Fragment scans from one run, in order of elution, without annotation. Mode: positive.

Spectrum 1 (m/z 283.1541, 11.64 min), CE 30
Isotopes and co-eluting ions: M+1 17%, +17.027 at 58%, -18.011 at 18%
65.1347 (100), 85.2492 (94), 218.7057 (93), 79.3037 (87), 74.3241 (86)

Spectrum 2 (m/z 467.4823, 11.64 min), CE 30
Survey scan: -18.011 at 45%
170.1076 (100), 446.1010 (96), 329.2624 (90), 228.0909 (85)

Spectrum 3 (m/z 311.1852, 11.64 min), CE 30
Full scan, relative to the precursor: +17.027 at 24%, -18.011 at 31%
215.7432 (100), 93.3380 (97), 51.9141 (94), 133.7189 (90), 104.2627 (86), 137.7563 (82)

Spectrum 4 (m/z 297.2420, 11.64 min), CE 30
208.4033 (100), 138.9170 (95), 85.7749 (94), 83.5892 (90), 128.9097 (89), 105.9103 (88), 65.4062 (85)

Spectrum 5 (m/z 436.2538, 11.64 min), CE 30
149.0239 (100), 123.1150 (99), 376.7112 (92), 68.9192 (90), 176.0726 (77), 152.9586 (72)

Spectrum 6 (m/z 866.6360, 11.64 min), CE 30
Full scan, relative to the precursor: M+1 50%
184.0731 (100), 727.6860 (9), 279.1886 (9), 113.1566 (9)

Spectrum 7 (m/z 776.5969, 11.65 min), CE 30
184.0731 (100), 185.0759 (31), 186.0775 (26), 337.2720 (18), 146.9815 (9), 86.0962 (6), 611.4986 (5), 577.5242 (4), 719.1104 (4), 135.0224 (4), 499.1046 (4)

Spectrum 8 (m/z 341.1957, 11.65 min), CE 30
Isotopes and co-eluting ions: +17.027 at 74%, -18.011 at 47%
91.6636 (100), 52.3732 (93), 155.4014 (93), 144.3356 (90), 172.9747 (85), 54.0890 (85), 54.0443 (78)

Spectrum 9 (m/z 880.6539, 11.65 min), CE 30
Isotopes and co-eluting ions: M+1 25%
184.0730 (100), 628.6363 (11), 237.2947 (10), 244.0356 (10), 110.9053 (9), 245.9561 (9), 269.0406 (8)

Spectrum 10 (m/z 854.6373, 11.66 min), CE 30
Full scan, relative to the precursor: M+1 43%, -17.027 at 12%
184.0731 (100), 796.5877 (6), 561.4395 (4), 359.9838 (4)

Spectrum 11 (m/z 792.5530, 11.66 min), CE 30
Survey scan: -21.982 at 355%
184.0732 (100), 651.5368 (40), 637.5170 (33), 353.3039 (19), 474.7813 (16), 95.0848 (15), 109.1013 (15), 404.2769 (14), 405.1969 (14)

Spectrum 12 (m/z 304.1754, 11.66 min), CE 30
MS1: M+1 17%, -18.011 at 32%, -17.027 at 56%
116.7488 (100), 84.2500 (98)

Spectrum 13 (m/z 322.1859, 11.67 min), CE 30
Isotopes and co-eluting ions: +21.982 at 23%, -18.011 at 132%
167.2379 (100), 269.7097 (95)

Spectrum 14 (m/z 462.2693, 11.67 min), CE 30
239.4974 (100), 97.2721 (94), 79.7098 (80), 50.1622 (78)

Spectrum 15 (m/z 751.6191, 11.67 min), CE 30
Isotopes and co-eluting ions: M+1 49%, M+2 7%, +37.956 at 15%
184.0732 (100), 368.3517 (99), 369.3558 (77), 611.4965 (51), 652.5386 (32), 184.1694 (32), 202.1065 (14), 302.1970 (13), 123.1172 (12), 619.4130 (11), 459.9281 (10)

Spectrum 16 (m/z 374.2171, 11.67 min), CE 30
88.1120 (100), 290.8426 (76), 281.2000 (75), 297.9808 (73), 121.1367 (68), 70.0214 (62)

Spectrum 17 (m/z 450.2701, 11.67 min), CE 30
415.9395 (100), 314.3501 (81), 316.9337 (80), 136.0909 (77), 245.0730 (75)

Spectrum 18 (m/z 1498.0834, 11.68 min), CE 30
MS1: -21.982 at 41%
184.0730 (100), 758.5715 (9), 710.9189 (5), 441.3958 (5), 661.8289 (4), 526.0606 (4)

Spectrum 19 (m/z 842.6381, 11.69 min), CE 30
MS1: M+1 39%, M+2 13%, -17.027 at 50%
184.0729 (100), 146.9816 (7), 184.0527 (6), 820.2383 (5), 422.1889 (5), 589.0023 (4), 601.1483 (4), 145.9095 (4), 134.1712 (4)

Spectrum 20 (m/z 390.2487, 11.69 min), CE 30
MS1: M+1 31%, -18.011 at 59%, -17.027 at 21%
149.0231 (100), 165.7666 (10), 212.4370 (10), 116.7872 (10), 127.5102 (9), 114.6296 (9), 155.7139 (9)

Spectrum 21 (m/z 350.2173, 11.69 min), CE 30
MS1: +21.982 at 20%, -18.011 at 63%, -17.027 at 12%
269.9740 (100), 66.0995 (94), 96.0514 (89), 84.0201 (89), 128.9046 (82), 284.0443 (82), 313.3744 (76)

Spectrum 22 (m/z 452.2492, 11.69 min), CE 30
89.0596 (100), 173.0709 (74), 59.2204 (66)

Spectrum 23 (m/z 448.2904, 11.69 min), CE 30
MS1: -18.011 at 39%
88.1120 (100), 376.3525 (79), 202.0164 (76), 95.0987 (70), 298.0767 (70), 262.3142 (68)

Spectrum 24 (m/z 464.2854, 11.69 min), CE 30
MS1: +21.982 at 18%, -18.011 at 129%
57.1455 (100), 51.0668 (85), 173.6765 (83), 100.8650 (82)

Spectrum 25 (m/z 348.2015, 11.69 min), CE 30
169.0855 (100), 287.0311 (91), 344.1967 (87)

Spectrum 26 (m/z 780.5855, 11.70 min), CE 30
184.0730 (100), 146.9816 (80), 597.4830 (49), 575.5045 (27), 721.4776 (27), 86.0963 (23), 639.5262 (11), 598.4895 (5), 109.1014 (5), 95.0854 (3), 722.4859 (3), 353.3083 (3), 135.1179 (3), 185.0773 (3), 354.3125 (3), 121.1014 (3), 625.5251 (3), 83.0853 (3)

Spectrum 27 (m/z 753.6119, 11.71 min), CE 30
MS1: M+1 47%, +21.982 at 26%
184.0731 (100), 86.0962 (2), 753.6110 (2), 124.9996 (1), 185.0764 (1)

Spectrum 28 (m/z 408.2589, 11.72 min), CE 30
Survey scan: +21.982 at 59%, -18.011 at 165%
195.1225 (100), 97.0646 (64), 84.0885 (60), 55.0330 (56)

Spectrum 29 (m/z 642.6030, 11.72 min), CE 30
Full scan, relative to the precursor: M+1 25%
116.7995 (100), 120.6385 (89), 81.9200 (81), 117.0803 (78)

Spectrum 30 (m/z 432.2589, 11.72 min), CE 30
88.1120 (100), 126.2698 (82), 152.4740 (80), 90.2391 (76), 97.8839 (72), 50.6399 (69), 64.3348 (69)

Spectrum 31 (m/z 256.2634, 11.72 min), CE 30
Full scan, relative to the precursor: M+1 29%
256.2632 (100), 61.4408 (18), 102.6250 (17), 62.9316 (17), 66.1798 (17), 80.1013 (16), 125.7804 (16), 63.5595 (16), 79.7526 (16), 68.6957 (14)

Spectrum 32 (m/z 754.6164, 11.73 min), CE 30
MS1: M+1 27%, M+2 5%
184.0732 (100), 185.0765 (13), 86.0963 (3), 754.6165 (2), 124.9996 (1), 613.5164 (1)

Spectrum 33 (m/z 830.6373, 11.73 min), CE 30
647.5015 (100), 184.0731 (92), 146.9815 (55), 771.4937 (33), 648.5057 (16), 625.5197 (11), 341.3047 (9), 647.6295 (9), 603.5298 (6), 124.9991 (6), 700.3136 (5), 284.7014 (5), 516.7587 (5), 826.2830 (5), 474.8830 (5)

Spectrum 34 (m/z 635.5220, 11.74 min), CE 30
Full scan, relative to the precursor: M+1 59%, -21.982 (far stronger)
635.5217 (100), 575.5001 (3), 184.0714 (1), 452.2581 (1), 85.0758 (1), 66.9862 (1)

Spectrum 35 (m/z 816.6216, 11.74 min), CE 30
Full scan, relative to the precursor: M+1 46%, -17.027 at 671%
184.0729 (100), 124.7241 (11), 500.5916 (11), 789.8326 (11), 286.5321 (11)

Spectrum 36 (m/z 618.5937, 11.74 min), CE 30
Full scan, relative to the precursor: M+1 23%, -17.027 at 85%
86.3167 (100), 98.1284 (98), 97.1007 (95), 152.7880 (89), 275.4130 (88)

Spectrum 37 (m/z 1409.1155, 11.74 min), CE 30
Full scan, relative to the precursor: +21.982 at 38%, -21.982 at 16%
184.0731 (100), 796.5816 (13), 248.9747 (9), 420.1545 (9), 918.6770 (9), 188.0139 (8)

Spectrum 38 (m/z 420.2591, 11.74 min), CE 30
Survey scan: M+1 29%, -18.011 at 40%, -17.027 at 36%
67.1878 (100), 294.1528 (89), 65.2363 (88), 245.3829 (86), 62.1065 (85), 269.4439 (85), 391.7448 (83), 50.6044 (83), 65.7800 (79)

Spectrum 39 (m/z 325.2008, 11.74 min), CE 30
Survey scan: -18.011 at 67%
123.0801 (100), 95.0853 (80), 86.0076 (78), 266.0559 (70), 129.0410 (67), 174.9000 (64)

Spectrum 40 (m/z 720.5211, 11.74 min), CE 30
184.0731 (100), 86.0963 (2), 117.0546 (1), 606.2929 (1)

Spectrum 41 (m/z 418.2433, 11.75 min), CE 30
211.3452 (100), 57.5703 (96), 363.6169 (94), 57.6852 (89), 369.5173 (85)

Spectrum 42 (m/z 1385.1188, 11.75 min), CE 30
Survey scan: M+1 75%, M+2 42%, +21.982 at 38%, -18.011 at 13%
184.0736 (100), 266.8731 (46)

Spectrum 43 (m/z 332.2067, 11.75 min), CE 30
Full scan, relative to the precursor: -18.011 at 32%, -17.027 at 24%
72.0195 (100), 155.0144 (89), 310.0653 (85), 80.4477 (83)

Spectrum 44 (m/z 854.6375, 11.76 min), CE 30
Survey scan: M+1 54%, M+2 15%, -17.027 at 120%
184.0731 (100), 796.5825 (7), 184.0523 (4), 231.1819 (3), 204.0935 (2)

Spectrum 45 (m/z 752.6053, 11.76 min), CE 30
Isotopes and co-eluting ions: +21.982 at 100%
184.0732 (100), 86.0962 (3), 124.9996 (1)

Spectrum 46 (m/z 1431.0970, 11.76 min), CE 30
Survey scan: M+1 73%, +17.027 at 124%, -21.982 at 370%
635.5026 (100), 759.4924 (86), 818.5741 (55), 933.6814 (27), 1163.2302 (26), 309.6794 (24), 953.4633 (23)

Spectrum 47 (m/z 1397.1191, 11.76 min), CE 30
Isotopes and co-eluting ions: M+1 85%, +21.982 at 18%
184.0735 (100), 1105.1521 (39), 1027.4344 (39), 390.0355 (38), 216.8124 (36), 611.5828 (36), 263.1622 (35)

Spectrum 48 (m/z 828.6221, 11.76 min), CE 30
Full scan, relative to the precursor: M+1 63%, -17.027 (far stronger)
601.5212 (100), 184.0741 (29), 170.0585 (25), 265.2545 (10), 225.9292 (9), 602.5286 (9), 95.0857 (8), 548.5725 (7)

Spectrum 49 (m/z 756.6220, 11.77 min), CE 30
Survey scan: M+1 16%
184.0730 (100), 185.0765 (33), 186.0775 (23), 86.0961 (3), 124.9997 (2), 187.0810 (2), 87.0993 (1), 615.5224 (1)

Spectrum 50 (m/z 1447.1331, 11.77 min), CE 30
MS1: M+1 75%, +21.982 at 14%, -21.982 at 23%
184.0735 (100), 754.4447 (27), 336.8443 (24), 206.2430 (24), 421.2210 (23), 303.7285 (23)

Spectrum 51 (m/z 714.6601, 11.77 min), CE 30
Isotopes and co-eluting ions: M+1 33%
102.1275 (100), 153.0152 (12), 88.0390 (11), 103.9596 (11)

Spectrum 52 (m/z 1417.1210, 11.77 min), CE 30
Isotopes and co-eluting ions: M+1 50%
552.8737 (100), 151.9915 (87), 654.0110 (83)

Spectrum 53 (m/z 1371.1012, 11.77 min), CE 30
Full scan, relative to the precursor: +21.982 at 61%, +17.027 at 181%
1216.7849 (100), 1242.9779 (94), 970.2506 (88), 533.8505 (77), 176.9472 (77), 164.1247 (73), 326.3000 (70), 359.9007 (70)

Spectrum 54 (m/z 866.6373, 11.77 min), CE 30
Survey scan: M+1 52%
184.0732 (100), 808.5902 (6), 125.0007 (4), 184.0525 (4)

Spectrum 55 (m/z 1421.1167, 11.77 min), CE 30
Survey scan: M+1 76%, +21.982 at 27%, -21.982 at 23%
184.0734 (100), 172.1423 (22), 1157.3206 (21), 808.5844 (21), 296.0981 (18)

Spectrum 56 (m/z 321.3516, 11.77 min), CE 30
93.8109 (100), 147.4269 (99), 175.9456 (95), 177.7392 (93), 90.5404 (90), 88.9748 (83)

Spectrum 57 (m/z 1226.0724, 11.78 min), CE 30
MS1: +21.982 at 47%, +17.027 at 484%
173.0806 (100), 184.0732 (23), 1180.1478 (22), 511.9003 (21), 595.9525 (21), 504.3739 (21), 284.3264 (20), 163.1589 (19)

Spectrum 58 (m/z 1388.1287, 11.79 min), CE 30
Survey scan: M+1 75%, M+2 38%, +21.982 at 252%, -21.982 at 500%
146.9821 (100), 775.5961 (90), 717.5244 (75), 592.5327 (67), 776.6014 (56), 593.5324 (48), 716.5197 (47), 571.5479 (34)

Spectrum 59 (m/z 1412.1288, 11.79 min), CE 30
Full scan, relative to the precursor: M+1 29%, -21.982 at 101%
184.0733 (100), 1219.4609 (50), 475.9037 (49), 303.8331 (47)

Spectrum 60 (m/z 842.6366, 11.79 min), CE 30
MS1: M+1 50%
184.0732 (100), 490.0540 (11), 527.6130 (9), 328.7718 (9)

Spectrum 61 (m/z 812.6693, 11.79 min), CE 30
184.0731 (100), 185.0764 (24), 186.0775 (10), 86.0963 (4), 124.9993 (2)

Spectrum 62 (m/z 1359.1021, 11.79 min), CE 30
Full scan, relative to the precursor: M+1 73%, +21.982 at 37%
184.0735 (100), 877.0944 (63), 204.7570 (57), 177.1572 (55), 162.0467 (55)

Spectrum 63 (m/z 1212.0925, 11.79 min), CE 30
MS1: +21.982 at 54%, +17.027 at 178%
184.0734 (100), 128.4073 (72), 126.7518 (64)

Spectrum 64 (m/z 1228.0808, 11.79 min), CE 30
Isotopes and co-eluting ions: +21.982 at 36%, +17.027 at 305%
251.5646 (100), 184.0728 (93)

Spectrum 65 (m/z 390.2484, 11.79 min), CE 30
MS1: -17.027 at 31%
149.0232 (100), 346.0030 (19), 128.0925 (17), 205.9023 (16), 214.1772 (16), 101.1323 (15), 160.1740 (15)

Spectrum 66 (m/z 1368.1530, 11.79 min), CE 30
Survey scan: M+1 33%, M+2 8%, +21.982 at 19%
184.0735 (100), 426.3586 (41), 292.6149 (35), 353.2098 (33)

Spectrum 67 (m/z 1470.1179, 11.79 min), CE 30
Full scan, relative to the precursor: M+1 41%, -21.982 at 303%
184.0728 (100), 1343.8969 (11), 288.9039 (9)

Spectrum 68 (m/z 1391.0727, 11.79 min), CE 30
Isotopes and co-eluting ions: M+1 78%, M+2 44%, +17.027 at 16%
637.5217 (100), 164.2329 (25)

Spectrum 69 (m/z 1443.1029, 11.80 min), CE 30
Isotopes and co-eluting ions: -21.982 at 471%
184.0729 (100), 647.5036 (25), 830.5692 (16), 771.5063 (14), 753.6113 (12), 712.8304 (10), 360.9193 (9)

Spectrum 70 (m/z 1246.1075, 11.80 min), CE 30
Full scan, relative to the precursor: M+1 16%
453.9879 (100), 200.4504 (95), 153.4862 (91), 234.3696 (87), 603.0790 (84)

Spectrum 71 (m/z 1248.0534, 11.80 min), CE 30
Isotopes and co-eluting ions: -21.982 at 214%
635.5220 (100), 651.1500 (19), 173.0110 (17), 294.9081 (17)

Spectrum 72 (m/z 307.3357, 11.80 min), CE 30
126.7630 (100), 301.3026 (100), 216.3329 (92)

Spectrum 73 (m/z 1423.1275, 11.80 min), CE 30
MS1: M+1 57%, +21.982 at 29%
184.0741 (100), 340.1192 (92), 550.0696 (64)

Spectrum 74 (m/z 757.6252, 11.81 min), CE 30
184.0731 (100), 186.0776 (17), 185.0764 (16), 187.0811 (4), 86.0963 (3), 616.5312 (1)

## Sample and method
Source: Caenorhabditis elegans
Instrument: Thermo Orbitrap ID-X Tribrid
Medium: NGM plates with OP50, 51 mM NaCl
Method: positive mode lipidomics, C18
Genotype: wild type
Material: whole worms (day 1 adults)
Time: day 1 adult
This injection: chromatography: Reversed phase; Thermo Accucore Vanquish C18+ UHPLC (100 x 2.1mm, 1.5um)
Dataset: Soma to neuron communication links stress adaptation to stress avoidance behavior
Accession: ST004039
